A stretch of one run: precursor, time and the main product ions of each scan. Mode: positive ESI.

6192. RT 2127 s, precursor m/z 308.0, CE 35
265.7(24)
307.7(999)

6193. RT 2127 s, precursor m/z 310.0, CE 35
267.7(23)
291.9(6)
309.7(999)

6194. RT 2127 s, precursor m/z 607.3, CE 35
607.1(999)

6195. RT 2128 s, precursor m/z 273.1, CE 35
254.7(12)
272.8(999)

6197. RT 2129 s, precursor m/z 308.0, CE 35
265.7(22)
289.9(5)
307.7(999)

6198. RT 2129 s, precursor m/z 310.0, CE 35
267.7(20)
309.7(999)

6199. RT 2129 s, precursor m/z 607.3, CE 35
607.0(999)

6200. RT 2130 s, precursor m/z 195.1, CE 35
194.8(999)

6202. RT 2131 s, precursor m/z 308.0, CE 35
265.7(22)
307.7(999)

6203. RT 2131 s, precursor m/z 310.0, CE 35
267.6(23)
281.8(6)
309.7(999)

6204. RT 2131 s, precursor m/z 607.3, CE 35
607.0(999)

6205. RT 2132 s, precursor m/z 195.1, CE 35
106.9(1)
132.9(1)
136.8(1)
149.0(1)
166.8(1)
194.8(999)

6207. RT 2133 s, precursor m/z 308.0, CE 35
265.7(24)
307.7(999)

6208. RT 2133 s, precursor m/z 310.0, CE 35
267.7(23)
291.9(5)
309.7(999)

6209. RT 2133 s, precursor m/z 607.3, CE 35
395.1(5)
607.1(999)

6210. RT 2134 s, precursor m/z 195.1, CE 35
98.9(1)
136.9(1)
149.0(1)
158.9(1)
177.8(1)
194.8(999)

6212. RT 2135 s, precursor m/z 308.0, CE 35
265.8(21)
307.7(999)

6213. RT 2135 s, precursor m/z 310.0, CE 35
267.7(18)
292.0(6)
309.7(999)

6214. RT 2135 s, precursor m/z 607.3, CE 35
607.0(999)

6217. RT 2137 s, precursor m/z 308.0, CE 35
265.6(20)
307.7(999)

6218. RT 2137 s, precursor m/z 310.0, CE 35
267.7(22)
309.7(999)

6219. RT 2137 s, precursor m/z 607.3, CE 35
607.1(999)

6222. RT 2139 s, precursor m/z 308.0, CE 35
265.7(22)
307.7(999)

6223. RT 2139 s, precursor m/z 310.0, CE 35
251.7(1)
263.7(2)
267.7(21)
268.8(2)
281.8(4)
292.0(5)
292.9(1)
300.4(1)
309.7(999)

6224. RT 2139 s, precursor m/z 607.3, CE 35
607.0(999)

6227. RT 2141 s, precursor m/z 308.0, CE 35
265.7(19)
307.7(999)

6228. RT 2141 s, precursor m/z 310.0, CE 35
267.7(20)
309.7(999)

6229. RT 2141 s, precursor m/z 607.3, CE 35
607.0(999)

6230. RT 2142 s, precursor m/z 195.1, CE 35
194.8(999)

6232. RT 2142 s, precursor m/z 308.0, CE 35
265.7(18)
307.7(999)

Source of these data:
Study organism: Solanum lycopersicum
Acquired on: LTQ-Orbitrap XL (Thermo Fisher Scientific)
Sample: organism: Solanum lycopersicum; dev stage: stage 3 fruit; ecotype: Micro-Tom; tissue: fruit; cultivar: Micro-Tom
Study: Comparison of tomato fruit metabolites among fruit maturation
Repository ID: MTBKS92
